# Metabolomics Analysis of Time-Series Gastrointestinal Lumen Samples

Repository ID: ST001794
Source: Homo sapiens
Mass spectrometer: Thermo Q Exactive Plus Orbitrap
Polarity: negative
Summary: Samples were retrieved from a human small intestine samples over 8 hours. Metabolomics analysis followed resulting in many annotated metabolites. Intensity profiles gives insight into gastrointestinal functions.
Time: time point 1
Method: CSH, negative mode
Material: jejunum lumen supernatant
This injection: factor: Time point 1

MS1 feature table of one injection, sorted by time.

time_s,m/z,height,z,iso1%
64,204.9399,1.1e5,-,-
64,418.9113,9.2e4,-,-
65,212.0991,1.7e5,-,-
66,352.9276,8.7e4,-,-
66,137.0258,3.1e5,-,-
66,124.9666,2.5e5,-,-
66,215.0808,8.7e4,-,-
67,114.9345,2.2e5,-,-
67,201.0239,8.5e4,-,-
67,445.2195,8.5e4,-,-
68,148.1114,1.1e5,-,-
68,118.9678,1.0e5,-,-
68,215.0804,7.2e4,-,-
68,211.2259,2.0e5,-,-
68,212.0432,1.1e5,-,-
69,464.2759,4.4e5,1,31
69,250.1437,2.2e5,-,-
69,135.0342,2.2e5,-,-
69,393.2827,7.2e4,-,-
69,212.0513,2.2e5,-,-
69,298.1289,8.9e4,-,-
70,212.0439,1.0e5,-,-
70,164.0450,8.7e4,-,-
72,137.0258,2.6e5,-,-
72,135.0342,2.3e5,-,-
72,381.2301,2.7e5,-,-
72,396.8753,8.5e4,-,-
72,136.9351,9.2e4,-,-
74,285.1846,2.1e5,-,-
74,156.9957,1.7e5,-,-
74,316.9224,9.9e4,-,-
74,116.0237,1.1e5,-,-
74,238.8690,9.2e4,-,-
74,474.8515,9.1e4,-,-
75,212.1097,1.3e5,-,-
75,215.0809,7.3e4,-,-
75,473.2804,2.0e5,-,-
75,547.2828,9.3e4,-,-
75,114.9345,1.9e5,-,-
75,497.2864,1.4e5,-,-
75,268.9001,1.0e5,-,-
75,238.9103,9.7e4,-,-
75,312.8967,9.2e4,-,-
76,137.0256,2.3e5,-,-
76,628.2820,1.5e5,-,-
76,234.8705,9.1e4,-,-
77,351.2196,4.4e5,1,20
77,546.2790,3.9e5,-,-
77,236.9151,1.5e5,-,-
77,178.9435,1.3e5,-,-
77,299.2002,1.2e5,-,-
77,226.0895,9.1e4,-,-
77,116.0691,6.6e4,-,-
77,425.2561,3.0e5,-,-
77,212.9261,2.4e5,-,-
77,363.2196,2.2e5,-,-
77,211.2259,2.1e5,-,-
77,213.0206,1.3e5,-,-
77,218.0050,1.3e5,-,-
78,213.1315,1.1e5,-,-
78,215.0811,1.0e5,-,-
78,174.9605,8.9e4,-,-
79,213.1353,1.3e5,-,-
80,202.9859,1.6e5,-,-
80,204.9400,1.2e5,-,-
80,165.0393,1.0e5,-,-
80,212.1072,9.3e4,-,-
80,137.0258,2.3e5,-,-
80,328.9831,9.9e4,-,-
80,204.9691,8.5e4,-,-
80,215.0667,6.0e4,-,-
80,212.0994,1.8e5,-,-
81,215.0795,5.9e4,-,-
81,114.9346,1.9e5,-,-
81,319.2263,1.4e5,-,-
81,286.9725,8.8e4,-,-
82,135.0342,2.1e5,-,-
82,469.2818,1.1e5,-,-
82,440.9467,7.0e4,-,-
82,137.0258,2.7e5,-,-
82,143.9766,9.1e4,-,-
83,313.2160,1.3e5,-,-
83,463.2059,9.0e4,-,-
83,473.1647,2.0e5,-,-
83,357.1589,1.3e5,-,-
83,206.1614,8.4e4,-,-
83,220.0187,1.3e5,-,-
84,139.0053,2.8e5,-,-
84,344.2790,9.3e4,-,-
84,172.9606,6.5e4,-,-
84,214.0645,1.3e5,-,-
85,211.2262,1.7e5,-,-
85,513.3079,1.1e5,-,-
85,489.2756,1.6e5,-,-
86,126.9996,3.4e5,-,-
86,156.9419,2.4e5,-,-
86,171.1011,1.7e5,-,-
86,187.0960,1.5e5,-,-
86,116.9707,2.6e5,-,-
86,490.2799,8.8e4,-,-
